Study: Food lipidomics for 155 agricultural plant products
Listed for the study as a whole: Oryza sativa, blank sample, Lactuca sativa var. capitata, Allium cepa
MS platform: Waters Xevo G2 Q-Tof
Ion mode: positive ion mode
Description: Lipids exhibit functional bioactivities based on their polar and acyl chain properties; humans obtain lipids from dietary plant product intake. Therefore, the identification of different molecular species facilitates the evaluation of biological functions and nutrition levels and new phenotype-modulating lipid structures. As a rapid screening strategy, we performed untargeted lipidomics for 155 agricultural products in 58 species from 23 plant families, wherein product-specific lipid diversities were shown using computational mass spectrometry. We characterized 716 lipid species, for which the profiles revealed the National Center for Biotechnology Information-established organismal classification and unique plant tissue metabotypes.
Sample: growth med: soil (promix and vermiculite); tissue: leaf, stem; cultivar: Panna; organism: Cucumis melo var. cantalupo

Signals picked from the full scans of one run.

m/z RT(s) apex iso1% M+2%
1464.025 223 1.3e3 - -
1491.979 223 9.3e2 - -
814.555 228 1.6e3 - -
700.499 228 1.3e3 - -
780.689 230 1.2e3 - -
1577.064 230 5.9e2 - -
866.585 230 4.1e2 - -
601.518 232 1.4e3 - -
1453.011 232 9.0e2 - -
718.557 234 9.1e2 - -
1521.100 234 7.8e2 - -
790.563 236 9.1e2 53 -
184.074 239 1.6e3 - -
1559.121 239 1.5e3 110 -
1485.089 239 1.2e3 - -
1452.020 239 5.9e2 - -
782.793 241 1.3e3 - -
1563.112 241 1.2e3 - -
1456.056 243 1.7e3 - -
738.508 243 1.5e3 - -
1417.025 243 1.3e3 - -
751.553 243 1.2e3 - -
850.599 245 1.0e3 - -
553.437 247 1.1e3 39 -
1420.084 247 5.1e2 - -
680.518 249 1.6e3 - -
1530.107 249 1.2e3 - -
713.503 249 1.2e3 - -
602.516 249 1.0e3 - -
1489.086 252 1.4e3 - -
775.557 252 5.8e2 - -
1510.114 254 1.7e3 - -
1533.141 254 1.1e3 - -
1490.110 254 1.0e3 - -
1431.060 254 6.3e2 - -
688.478 256 8.4e2 - -
1498.056 256 7.6e2 - -
705.530 256 7.3e2 - -
414.303 256 7.3e2 - -
603.530 260 6.6e2 - -
552.428 262 1.6e3 - -
807.568 262 8.3e2 - -
715.534 264 1.1e3 - -
777.577 264 6.1e2 - -
337.276 264 5.4e2 - -
924.519 267 1.5e3 - -
190.958 267 8.0e2 - -
813.592 267 6.2e2 - -
630.225 269 6.4e2 - -
792.562 271 1.7e3 - -
905.495 271 1.6e3 - -
879.675 271 1.4e3 65 -
885.543 271 9.4e2 71 -
923.501 272 1.5e3 - -
760.458 272 8.3e2 - -
840.642 272 8.1e2 - -
337.270 274 1.3e3 - -
708.557 274 9.2e2 - -
924.652 274 5.8e2 - -
551.494 274 3.8e2 - -
445.365 276 7.2e2 - -
749.607 276 6.8e2 - -
816.629 276 4.3e2 - -
993.629 276 4.1e2 - -
207.159 279 4.0e2 - -
603.520 279 3.9e2 - -
889.512 280 1.3e3 - -
171.151 280 4.5e2 - -
826.586 280 3.9e2 - -
149.931 282 1.2e3 - -
842.646 282 4.5e2 - -
199.170 282 4.5e2 - -
149.022 284 7.2e2 - -
796.600 284 6.5e2 - -
691.515 284 6.4e2 - -
784.670 284 6.0e2 - -
888.574 285 3.6e2 - -
885.529 287 1.2e3 - -
590.526 287 8.9e2 - -
797.568 287 3.6e2 - -
147.930 289 1.0e3 - -
190.959 289 8.3e2 - -
796.583 289 6.7e2 - -
843.607 292 1.2e3 - -
775.616 292 6.8e2 - -
597.499 292 6.0e2 - -
690.588 292 3.9e2 - -
842.587 294 1.6e3 - -
663.568 294 8.4e2 - -
764.630 294 5.8e2 - -
746.568 296 1.6e3 - -
675.562 296 1.5e3 - -
188.959 296 1.1e3 - -
949.608 296 8.0e2 89 66
949.577 296 7.2e2 - -
747.612 296 7.1e2 - -
111.091 296 5.8e2 - -
764.609 296 5.3e2 - -
567.420 296 3.8e2 - -
897.692 296 3.7e2 - -
584.526 298 1.5e3 - -
842.668 298 9.9e2 57 -
895.544 298 7.8e2 - -
924.714 299 1.4e3 - -
896.662 299 5.5e2 - -
128.112 299 4.1e2 - -
712.498 300 1.1e3 - -
661.552 300 9.5e2 - -
1015.755 300 8.9e2 - -
887.578 300 4.4e2 - -
155.119 300 3.8e2 - -
843.585 301 9.3e2 - -
183.150 301 6.6e2 - -
533.450 301 4.0e2 - -
392.276 301 3.6e2 - -
826.644 301 1.7e3 - -
169.133 301 1.2e3 - -
1016.751 301 1.0e3 - -
827.622 301 5.7e2 - -
171.146 301 4.4e2 - -
831.586 301 4.2e2 - -
199.174 301 3.6e2 - -
409.384 302 1.6e3 - -
623.539 302 1.4e3 - -
783.566 302 1.2e3 - -
171.152 302 7.7e2 - -
149.025 302 7.7e2 - -
904.578 302 6.8e2 - -
889.497 302 5.5e2 - -
391.282 304 1.3e3 - -
499.474 304 1.0e3 - -
170.131 304 9.2e2 - -
593.467 304 7.7e2 57 -
716.514 304 6.9e2 - -
844.594 304 5.7e2 - -
611.474 306 1.7e3 - -
779.542 306 1.4e3 - -
391.286 306 1.4e3 - -
888.576 306 7.6e2 - -
689.494 306 5.9e2 - -
451.416 306 5.0e2 - -
549.485 306 3.8e2 - -
535.468 308 1.6e3 - -
924.521 308 1.4e3 - -
844.604 308 1.2e3 - -
524.506 308 1.2e3 - -
568.423 308 6.7e2 - -
188.956 309 7.1e2 - -
128.107 309 5.8e2 - -
147.928 311 8.9e2 - -
975.722 312 1.5e3 - -
915.530 312 1.0e3 - -
1339.803 315 1.0e3 246 -
894.206 315 8.2e2 - -
893.290 316 1.7e3 - -
895.778 316 1.3e3 - -
938.555 316 1.2e3 - -
896.672 316 6.1e2 - -
896.929 317 7.7e2 - -
939.532 318 1.6e3 51 -
895.295 318 7.0e2 - -
587.545 319 1.4e3 - -
887.564 322 1.7e3 - -
555.445 322 8.9e2 - -
638.571 322 7.0e2 - -
580.541 322 5.7e2 - -
129.103 322 3.7e2 - -
916.530 324 4.2e2 - -
760.578 326 1.7e3 32 -
778.537 326 1.3e3 - -
714.499 326 1.2e3 - -
781.563 326 9.0e2 - -
128.108 326 7.9e2 - -
785.600 326 7.7e2 - -
870.701 326 7.3e2 - -
171.147 326 5.6e2 - -
891.552 328 1.4e3 - -
812.696 328 1.1e3 - -
1021.669 328 1.0e3 - -
597.474 328 6.7e2 - -
151.123 328 4.4e2 - -
691.518 328 3.9e2 - -
114.093 328 3.5e2 - -
597.437 330 1.0e3 - -
790.642 330 7.2e2 - -
621.565 330 5.6e2 - -
1019.787 330 5.3e2 - -
611.481 330 3.9e2 - -
815.625 331 1.7e3 - -
880.687 331 1.4e3 - -
496.471 331 1.3e3 - -
569.439 331 9.3e2 - -
845.604 331 7.7e2 - -
974.736 333 6.9e2 - -
149.025 333 6.7e2 - -
207.159 333 4.1e2 - -
952.604 336 1.7e3 - -
868.697 338 9.2e2 - -
908.534 338 8.5e2 - -
859.634 340 1.3e3 - -
603.536 340 1.2e3 - -
779.531 340 7.0e2 - -
569.412 340 6.4e2 - -
545.527 340 6.0e2 - -
716.521 340 5.8e2 - -
183.146 340 5.4e2 - -
711.485 340 3.8e2 - -
510.488 340 3.3e2 - -
527.507 341 1.7e3 34 -
782.578 341 1.6e3 - -
688.493 341 1.5e3 - -
822.687 341 1.4e3 - -
779.544 341 8.9e2 - -
405.261 341 8.4e2 - -
896.721 341 7.4e2 - -
1192.860 341 6.3e2 - -
811.628 341 3.7e2 - -
995.782 342 1.5e3 - -
704.620 342 1.2e3 - -
991.634 342 6.6e2 - -
906.729 342 5.4e2 - -
710.478 344 1.5e3 - -
171.149 344 8.6e2 - -
907.504 344 5.8e2 - -
114.089 345 6.6e2 - -
665.570 345 4.6e2 - -
611.500 345 3.7e2 - -
783.577 346 8.6e2 - -
711.493 346 7.2e2 - -
149.929 346 6.9e2 - -
885.562 346 5.6e2 - -
392.286 346 5.4e2 - -
190.957 348 7.4e2 - -
849.602 348 6.9e2 - -
761.592 348 6.1e2 - -
575.494 348 4.4e2 - -
1005.793 348 3.7e2 - -
391.290 349 1.4e3 - -
886.563 349 7.8e2 - -
493.466 349 5.2e2 - -
874.564 349 5.2e2 - -
139.124 349 3.9e2 - -
892.545 350 1.0e3 - -
896.682 350 6.2e2 - -
301.218 350 4.0e2 - -
813.662 352 1.1e3 - -
892.529 352 6.6e2 - -
169.138 354 8.2e2 - -
876.681 355 7.5e2 - -
1004.781 355 7.4e2 - -
827.653 357 1.7e3 - -
887.509 357 9.5e2 - -
425.294 357 8.2e2 - -
782.562 357 8.2e2 - -
902.554 357 7.7e2 - -
190.960 357 6.9e2 - -
908.742 357 5.9e2 - -
889.511 359 7.0e2 - -
812.674 359 5.3e2 - -
895.537 362 1.5e3 - -
850.628 362 1.5e3 - -
757.563 362 1.3e3 - -
879.013 362 1.1e3 - -
448.836 362 1.1e3 - -
1073.816 362 9.0e2 - -
424.801 362 5.0e2 - -
395.368 362 4.6e2 - -
516.514 362 3.9e2 - -
427.384 362 3.7e2 - -
882.719 363 1.4e3 - -
764.633 363 1.2e3 - -
778.524 363 7.2e2 - -
597.465 363 7.1e2 - -
820.702 363 6.7e2 - -
766.620 365 1.4e3 - -
825.697 365 1.1e3 - -
716.522 365 5.9e2 - -
883.693 365 5.7e2 - -
1028.802 365 5.5e2 - -
573.487 365 5.2e2 - -
870.619 367 1.7e3 - -
593.277 367 1.7e3 - -
870.562 367 1.3e3 - -
857.682 367 1.3e3 - -
207.160 367 6.3e2 - -
906.721 367 5.2e2 - -
710.475 369 1.4e3 37 -
524.504 369 1.2e3 50 -
648.603 369 1.0e3 - -
873.820 369 9.1e2 - -
872.778 369 7.6e2 - -
873.362 369 5.3e2 - -
910.750 369 5.1e2 - -
712.491 370 1.5e3 - -
797.663 370 1.3e3 - -
781.545 370 7.3e2 - -
1441.921 370 6.5e2 - -
397.383 373 8.1e2 - -
760.590 373 7.1e2 - -
691.522 373 5.2e2 - -
714.489 373 4.8e2 - -
129.102 373 4.7e2 - -
125.107 373 4.5e2 - -
909.537 373 4.1e2 - -
1029.794 373 3.9e2 - -
551.427 375 8.1e2 - -
338.346 375 5.7e2 - -
901.548 375 5.7e2 - -
671.462 375 5.0e2 - -
929.619 375 3.9e2 - -
692.611 377 1.6e3 48 -
780.551 377 1.6e3 - -
537.524 377 7.9e2 - -
554.551 377 4.8e2 - -
715.511 377 3.9e2 - -
896.535 377 3.7e2 - -
690.508 379 1.6e3 46 -
642.604 379 1.5e3 - -
391.292 379 1.1e3 - -
1074.809 379 1.0e3 - -
871.314 379 5.5e2 - -
784.575 380 1.1e3 - -
780.533 380 1.1e3 - -
884.721 380 1.0e3 - -
786.592 380 9.8e2 - -
1443.923 380 9.4e2 88 -
190.958 380 7.5e2 - -
711.477 380 5.7e2 - -
892.539 380 5.1e2 - -
780.051 380 3.7e2 - -
712.475 381 1.2e3 - -
831.660 381 9.0e2 - -
551.421 381 7.8e2 - -
863.659 381 7.6e2 - -
521.493 381 6.5e2 - -
714.527 381 5.0e2 - -
1443.971 381 4.8e2 - -
744.597 382 1.5e3 - -
870.629 382 6.4e2 - -
748.617 382 5.7e2 - -
885.546 382 4.8e2 - -
177.168 382 4.2e2 - -
1466.937 382 3.4e2 - -
782.567 383 8.9e2 - -
779.543 383 4.2e2 - -
607.554 383 3.4e2 - -
737.474 384 1.1e3 - -
759.562 384 7.9e2 - -
630.598 384 6.0e2 - -
828.643 384 5.8e2 - -
747.604 384 5.8e2 - -
882.738 384 5.2e2 - -
413.798 384 4.9e2 - -
155.119 384 4.4e2 - -
784.555 385 9.9e2 - -
183.151 385 6.2e2 - -
556.444 385 4.8e2 - -
908.730 385 4.1e2 - -
524.495 385 3.8e2 - -
785.594 385 3.4e2 - -
149.932 387 1.2e3 - -
894.535 387 1.2e3 52 -
750.642 387 8.3e2 - -
757.553 387 8.2e2 - -
1029.759 387 6.9e2 - -
535.441 387 5.3e2 - -
461.389 387 4.6e2 - -
701.603 387 3.4e2 - -
846.719 388 1.5e3 - -
726.697 388 3.6e2 - -
521.493 390 1.1e3 - -
279.162 390 6.1e2 - -
553.368 390 5.4e2 - -
750.660 390 4.5e2 - -
461.378 390 3.9e2 - -
129.105 390 3.7e2 - -
581.445 391 1.4e3 40 -
749.624 391 8.1e2 - -
1443.945 391 5.4e2 - -
759.583 391 4.9e2 - -
778.515 391 4.4e2 - -
151.122 391 3.8e2 - -
1005.781 391 3.6e2 - -
391.283 391 1.6e3 - -
846.697 391 1.2e3 - -
780.625 391 1.1e3 - -
427.370 391 8.8e2 - -
872.727 391 6.7e2 - -
507.474 391 6.3e2 - -
685.606 391 5.4e2 - -
554.374 391 3.8e2 - -
868.686 392 1.7e3 58 -
878.658 392 9.1e2 - -
774.275 392 8.0e2 - -
896.712 392 6.9e2 58 -
171.151 392 6.7e2 - -
646.590 392 6.4e2 - -
1437.979 392 3.5e2 - -
772.269 393 1.4e3 - -
903.538 393 1.2e3 - -
